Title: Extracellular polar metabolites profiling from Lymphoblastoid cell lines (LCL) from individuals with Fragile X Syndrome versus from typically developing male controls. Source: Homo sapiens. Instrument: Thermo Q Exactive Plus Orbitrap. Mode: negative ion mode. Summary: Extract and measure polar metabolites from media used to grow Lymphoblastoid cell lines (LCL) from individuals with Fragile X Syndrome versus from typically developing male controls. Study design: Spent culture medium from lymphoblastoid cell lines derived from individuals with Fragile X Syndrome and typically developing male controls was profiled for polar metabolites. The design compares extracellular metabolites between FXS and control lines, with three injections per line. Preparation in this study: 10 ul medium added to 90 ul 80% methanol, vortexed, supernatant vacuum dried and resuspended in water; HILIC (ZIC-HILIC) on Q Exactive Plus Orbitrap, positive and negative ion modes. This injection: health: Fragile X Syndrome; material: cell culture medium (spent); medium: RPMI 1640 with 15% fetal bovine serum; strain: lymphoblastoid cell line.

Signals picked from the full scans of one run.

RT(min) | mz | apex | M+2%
8.32 | 120.055 | 4.7e5 | -
8.32 | 122.035 | 4.7e5 | -
8.32 | 92.024 | 4.4e5 | -
8.32 | 159.067 | 4.2e5 | -
8.32 | 136.050 | 4.2e5 | -
8.32 | 125.034 | 4.1e5 | -
8.35 | 94.979 | 6.7e6 | -
8.35 | 115.919 | 1.5e6 | -
8.35 | 130.086 | 1.2e6 | -
8.35 | 146.058 | 7.7e5 | -
8.35 | 114.055 | 6.1e5 | -
8.35 | 101.071 | 4.2e5 | -
8.37 | 100.932 | 2.3e6 | -
8.37 | 182.986 | 1.5e6 | -
8.37 | 200.997 | 9.8e5 | -
8.37 | 167.043 | 7.3e5 | -
8.39 | 114.018 | 7.1e5 | -
8.42 | 131.045 | 1.0e7 | -
8.42 | 113.034 | 1.7e6 | -
8.42 | 230.039 | 6.5e5 | 7
8.44 | 89.023 | 1.1e7 | -
8.44 | 130.086 | 1.4e6 | -
8.44 | 134.894 | 1.3e6 | -
8.44 | 299.097 | 9.8e5 | 1
8.51 | 216.023 | 4.9e5 | -
8.51 | 285.082 | 4.4e5 | -
8.54 | 93.033 | 5.8e5 | -
8.54 | 102.055 | 4.9e5 | -
8.64 | 325.025 | 4.4e5 | 2
8.66 | 272.883 | 4.3e5 | -
8.66 | 225.099 | 2.3e6 | 3
8.68 | 106.040 | 4.6e6 | -
8.68 | 107.035 | 2.7e6 | -
8.68 | 132.056 | 1.2e6 | -
8.68 | 145.051 | 1.1e6 | -
8.68 | 131.035 | 7.3e5 | -
8.68 | 118.040 | 6.1e5 | -
8.68 | 157.051 | 5.8e5 | -
8.68 | 337.063 | 5.6e5 | -
8.68 | 134.035 | 5.0e5 | -
8.68 | 171.067 | 4.7e5 | -
8.68 | 132.029 | 4.3e5 | -
8.70 | 315.081 | 1.8e6 | 3
8.70 | 196.072 | 1.1e6 | 21
8.70 | 168.027 | 7.3e5 | -
8.70 | 227.960 | 6.6e5 | -
8.70 | 165.959 | 6.4e5 | -
8.73 | 183.970 | 6.3e6 | 3
8.73 | 74.023 | 2.3e6 | -
8.73 | 104.034 | 1.6e6 | -
8.73 | 184.970 | 7.2e5 | -
8.73 | 246.971 | 5.5e5 | -
8.73 | 80.964 | 4.7e5 | -
8.75 | 146.045 | 7.7e7 | 1
8.75 | 102.055 | 8.3e6 | 1
8.75 | 94.979 | 6.5e6 | -
8.75 | 201.981 | 1.3e6 | -
8.75 | 174.040 | 5.2e5 | -
8.78 | 128.034 | 2.0e7 | -
8.78 | 245.971 | 5.7e6 | -
8.80 | 130.086 | 1.1e6 | -
8.80 | 83.024 | 6.6e5 | -
8.80 | 93.033 | 6.0e5 | -
8.82 | 109.039 | 8.9e5 | -
8.82 | 131.035 | 5.0e5 | -
8.82 | 90.008 | 4.9e5 | -
8.85 | 301.065 | 4.9e5 | 1
8.87 | 76.969 | 1.6e6 | -
8.89 | 132.029 | 1.4e7 | -
8.89 | 88.039 | 2.1e6 | -
8.89 | 143.975 | 5.5e5 | -
8.92 | 89.023 | 8.3e6 | -
8.92 | 94.979 | 6.2e6 | -
8.92 | 231.955 | 9.4e5 | -
8.92 | 131.081 | 6.4e5 | -
8.92 | 205.960 | 5.1e5 | -
8.92 | 174.088 | 4.2e5 | -
8.94 | 113.023 | 8.4e5 | -
8.95 | 287.050 | 4.6e5 | 1
8.97 | 130.086 | 1.1e6 | -
8.99 | 131.035 | 4.6e5 | -
9.02 | 89.023 | 6.6e6 | -
9.06 | 194.905 | 3.3e6 | -
9.09 | 175.024 | 1.3e6 | -
9.09 | 87.007 | 1.1e6 | -
9.09 | 117.927 | 5.4e5 | -
9.11 | 195.905 | 5.3e5 | -
9.14 | 117.018 | 9.8e6 | -
9.14 | 147.029 | 1.9e6 | -
9.14 | 129.018 | 5.0e5 | -
9.16 | 73.028 | 8.3e5 | -
9.16 | 80.964 | 4.3e5 | -
9.26 | 94.979 | 4.3e6 | -
9.28 | 88.039 | 5.6e5 | -
9.31 | 89.023 | 7.1e6 | -
9.33 | 145.013 | 8.1e6 | 1
9.36 | 101.023 | 4.4e6 | 1
9.40 | 239.016 | 8.0e6 | 9
9.40 | 89.023 | 6.0e6 | -
9.40 | 120.011 | 1.1e6 | -
9.40 | 260.998 | 5.9e5 | 8
9.40 | 203.942 | 5.4e5 | -
9.40 | 250.946 | 5.0e5 | 44
9.43 | 109.039 | 8.5e5 | -
9.43 | 80.964 | 4.7e5 | -
9.45 | 96.968 | 2.8e6 | -
9.45 | 78.958 | 1.6e6 | -
9.50 | 296.820 | 4.3e5 | 7
9.55 | 78.958 | 1.8e7 | -
9.55 | 109.039 | 1.4e6 | -
9.55 | 83.024 | 1.0e6 | -
9.55 | 148.051 | 5.1e5 | -
9.55 | 136.050 | 4.6e5 | -
9.55 | 134.035 | 4.3e5 | -
9.60 | 96.968 | 3.9e7 | -
9.60 | 130.086 | 9.4e5 | -
9.60 | 158.924 | 7.6e5 | -
9.60 | 414.846 | 1.9e6 | -
9.60 | 512.823 | 7.2e5 | -
9.62 | 194.946 | 1.1e7 | -
9.62 | 176.935 | 1.0e7 | 1
9.62 | 80.964 | 5.4e5 | -
9.65 | 292.924 | 1.1e6 | -
9.65 | 146.045 | 4.7e5 | -
9.67 | 96.968 | 3.7e7 | 1
9.67 | 133.013 | 1.7e7 | 1
9.67 | 115.002 | 2.2e6 | -
9.67 | 130.086 | 9.5e5 | -
9.67 | 116.927 | 8.3e5 | -
9.67 | 314.906 | 6.0e5 | -
9.67 | 216.928 | 5.9e5 | -
9.72 | 89.023 | 4.4e6 | -
9.72 | 83.024 | 4.7e5 | -
9.72 | 200.986 | 4.2e5 | -
9.77 | 261.007 | 7.6e5 | 3
9.79 | 179.055 | 1.5e7 | 1
9.81 | 161.045 | 1.2e6 | -
9.84 | 196.894 | 1.3e7 | -
9.84 | 197.894 | 1.5e6 | -
9.84 | 194.900 | 7.0e5 | -
9.84 | 179.884 | 4.7e5 | -
9.84 | 325.184 | 4.6e5 | -
9.86 | 78.958 | 9.1e6 | -
9.86 | 178.883 | 3.8e6 | -
9.86 | 130.086 | 6.4e5 | -
9.86 | 254.913 | 4.5e5 | -
9.91 | 89.023 | 5.1e6 | -
9.91 | 296.820 | 6.5e5 | -
9.93 | 91.029 | 4.1e5 | -
9.98 | 106.040 | 4.8e6 | 2
9.98 | 107.035 | 2.6e6 | -
9.98 | 145.051 | 1.1e6 | 4
9.98 | 109.039 | 1.0e6 | -
9.98 | 131.035 | 8.1e5 | -
9.98 | 157.051 | 5.6e5 | -
9.98 | 118.040 | 5.4e5 | -
9.98 | 121.051 | 5.3e5 | -
9.98 | 130.040 | 4.7e5 | -
9.98 | 133.051 | 4.5e5 | -
9.98 | 134.035 | 4.4e5 | 9
9.98 | 159.067 | 4.4e5 | -
9.98 | 120.056 | 4.4e5 | -
10.01 | 132.056 | 1.2e6 | -
10.01 | 148.051 | 5.0e5 | -
10.01 | 171.067 | 4.8e5 | -
10.01 | 122.035 | 4.6e5 | -
10.01 | 136.050 | 4.1e5 | -
10.13 | 109.039 | 1.0e6 | -
10.13 | 90.008 | 4.4e5 | -
10.15 | 83.024 | 7.0e5 | -
10.17 | 94.979 | 1.7e6 | -
10.20 | 89.023 | 4.5e6 | -
10.20 | 78.958 | 2.2e6 | -
10.30 | 89.023 | 3.6e6 | -
10.42 | 89.023 | 4.2e6 | -
10.42 | 199.969 | 1.2e6 | -
10.49 | 88.039 | 6.0e5 | -
10.51 | 109.039 | 7.9e5 | -
10.54 | 89.023 | 4.0e6 | -
10.59 | 194.905 | 2.8e6 | -
10.59 | 130.086 | 9.9e5 | -
10.61 | 195.905 | 4.2e5 | -
10.64 | 91.029 | 4.5e5 | -
10.66 | 83.024 | 5.5e5 | -
10.71 | 96.959 | 2.4e6 | -
10.78 | 83.024 | 8.2e5 | -
10.78 | 91.029 | 6.1e5 | -
10.78 | 136.050 | 4.3e5 | -
10.83 | 96.959 | 3.2e7 | -
10.83 | 196.885 | 2.4e6 | -
10.86 | 259.839 | 3.0e6 | -
10.88 | 89.023 | 4.2e6 | -
10.90 | 216.981 | 9.4e5 | 6
10.90 | 80.964 | 5.0e5 | -
10.90 | 138.970 | 4.7e5 | -
10.93 | 96.959 | 4.8e7 | 4
10.93 | 194.927 | 1.1e7 | 9
10.93 | 216.909 | 1.5e6 | -
10.95 | 109.039 | 1.1e6 | -
10.95 | 83.024 | 7.6e5 | -
10.98 | 130.086 | 9.3e5 | -
11.00 | 173.008 | 2.0e6 | -
11.02 | 96.959 | 3.0e7 | -
11.02 | 129.018 | 1.3e6 | -
11.02 | 85.028 | 5.7e5 | -
11.05 | 111.007 | 1.1e6 | -
11.07 | 191.019 | 7.5e6 | 1
11.07 | 89.023 | 3.7e6 | -
11.07 | 134.893 | 3.0e6 | -
11.07 | 96.968 | 1.3e6 | -
11.07 | 136.890 | 8.9e5 | -
11.15 | 78.958 | 8.0e5 | -
11.24 | 89.023 | 3.2e6 | -
11.29 | 109.039 | 7.0e5 | -
11.37 | 94.979 | 2.8e6 | -
11.37 | 96.968 | 1.0e6 | -
11.39 | 91.029 | 5.2e5 | -
11.39 | 80.964 | 4.6e5 | -
11.51 | 96.968 | 1.0e6 | -
11.54 | 109.039 | 6.4e5 | -
11.56 | 80.964 | 4.3e5 | -
11.58 | 131.081 | 1.3e7 | -
11.58 | 94.979 | 3.1e6 | -
11.63 | 109.039 | 6.1e5 | -
11.68 | 89.023 | 3.2e6 | -
11.68 | 83.024 | 4.7e5 | -
11.73 | 94.979 | 3.5e6 | -
11.75 | 109.039 | 8.5e5 | -
11.75 | 91.029 | 4.2e5 | -
11.83 | 94.979 | 3.3e6 | -
11.85 | 109.039 | 8.1e5 | -
11.85 | 83.024 | 5.4e5 | -
11.95 | 83.024 | 5.5e5 | -
11.95 | 80.964 | 5.0e5 | -
12.02 | 91.029 | 4.2e5 | -
12.02 | 118.040 | 4.1e5 | -
12.07 | 89.023 | 3.2e6 | -
12.14 | 109.039 | 8.5e5 | -
12.14 | 78.958 | 5.0e5 | -
12.22 | 89.023 | 3.0e6 | -
12.22 | 83.024 | 5.6e5 | -
12.24 | 80.964 | 4.5e5 | -
12.36 | 94.979 | 3.8e6 | -
12.36 | 80.964 | 4.6e5 | -
12.39 | 89.023 | 3.3e6 | -
12.39 | 96.968 | 6.6e5 | -
12.46 | 109.039 | 8.9e5 | -
12.46 | 83.024 | 5.9e5 | -
12.46 | 91.029 | 4.9e5 | -
12.46 | 148.051 | 4.3e5 | -
12.49 | 94.979 | 3.6e6 | -
12.53 | 76.969 | 9.6e5 | -
12.61 | 83.024 | 4.7e5 | -
12.63 | 145.097 | 3.5e6 | -
12.68 | 109.039 | 8.4e5 | -
12.68 | 83.024 | 6.2e5 | -
12.75 | 94.979 | 3.7e6 | -
12.78 | 91.029 | 4.5e5 | -
12.78 | 122.035 | 4.5e5 | -
12.85 | 76.969 | 9.1e5 | -
12.85 | 109.039 | 9.0e5 | -
12.85 | 91.029 | 4.4e5 | -
12.92 | 130.086 | 8.7e5 | -
12.92 | 114.055 | 6.6e5 | -
12.92 | 80.964 | 4.4e5 | -
12.95 | 89.023 | 2.5e6 | -
12.95 | 83.024 | 5.9e5 | -
13.04 | 94.979 | 3.9e6 | -
13.09 | 83.024 | 6.3e5 | -
13.09 | 156.077 | 4.1e5 | -
13.12 | 173.103 | 1.6e7 | -
13.12 | 131.081 | 4.3e6 | -
13.12 | 521.328 | 4.4e5 | -
13.14 | 369.198 | 1.1e6 | -
13.17 | 258.082 | 5.0e5 | -
13.21 | 91.029 | 4.5e5 | -
13.24 | 195.086 | 5.7e5 | -
13.26 | 89.023 | 2.5e6 | -
13.31 | 94.979 | 3.9e6 | -
13.31 | 109.039 | 7.2e5 | -
13.31 | 83.024 | 5.0e5 | -
13.41 | 118.040 | 4.2e5 | -
13.45 | 130.086 | 6.5e5 | -
13.48 | 83.024 | 5.3e5 | -
13.50 | 109.039 | 7.9e5 | -
13.55 | 94.979 | 3.9e6 | -
13.58 | 80.964 | 4.6e5 | -
13.65 | 89.023 | 2.4e6 | -
13.65 | 83.024 | 4.1e5 | -
13.70 | 109.039 | 6.4e5 | -
13.92 | 83.024 | 5.5e5 | -
13.94 | 80.964 | 4.4e5 | -
13.99 | 109.039 | 7.5e5 | -
14.01 | 89.023 | 2.2e6 | -
14.01 | 146.965 | 6.0e5 | -
14.11 | 89.023 | 2.5e6 | -
14.14 | 94.979 | 3.9e6 | -
14.14 | 91.029 | 4.1e5 | -
14.16 | 109.039 | 8.6e5 | -
14.19 | 83.024 | 6.2e5 | -
14.31 | 109.039 | 8.0e5 | -
14.38 | 94.979 | 3.9e6 | -
14.45 | 109.039 | 8.6e5 | -
14.45 | 83.024 | 5.8e5 | -
14.53 | 80.964 | 4.5e5 | -
14.58 | 83.024 | 4.9e5 | -
14.67 | 109.039 | 8.4e5 | -
14.67 | 131.035 | 5.4e5 | -
14.75 | 83.024 | 4.6e5 | -
14.94 | 94.979 | 3.6e6 | -
14.94 | 107.035 | 1.8e6 | -
14.94 | 109.039 | 8.9e5 | -
14.94 | 145.051 | 7.4e5 | 6
14.94 | 131.035 | 5.8e5 | -
14.94 | 83.024 | 5.8e5 | -
14.94 | 148.051 | 4.6e5 | -
14.94 | 91.029 | 4.4e5 | -
14.94 | 80.964 | 4.3e5 | -
15.06 | 83.024 | 6.2e5 | -
15.11 | 94.979 | 3.9e6 | -
15.23 | 94.979 | 3.6e6 | -
15.28 | 109.039 | 9.4e5 | -
15.28 | 83.024 | 6.5e5 | -
15.33 | 89.023 | 2.0e6 | -
15.43 | 107.035 | 1.1e6 | -
15.43 | 109.039 | 8.0e5 | -
15.43 | 83.024 | 5.9e5 | -
15.48 | 89.023 | 2.0e6 | -
15.48 | 80.964 | 4.3e5 | -
15.55 | 94.979 | 3.7e6 | -
15.55 | 83.024 | 5.3e5 | -
15.58 | 109.039 | 7.9e5 | -
15.65 | 80.964 | 4.6e5 | -
15.67 | 130.086 | 7.0e5 | -
15.72 | 109.039 | 7.6e5 | -
15.72 | 122.035 | 4.4e5 | -
15.80 | 80.964 | 4.3e5 | -
15.82 | 109.039 | 7.5e5 | -
16.04 | 89.023 | 1.8e6 | -
16.04 | 130.086 | 6.0e5 | -
16.06 | 109.039 | 9.6e5 | -
16.11 | 80.964 | 4.6e5 | -
16.16 | 83.024 | 6.8e5 | -
16.16 | 91.029 | 4.7e5 | -
16.21 | 114.055 | 4.5e5 | -
16.23 | 91.029 | 4.4e5 | -
16.36 | 91.029 | 4.4e5 | -
16.43 | 89.023 | 2.1e6 | -
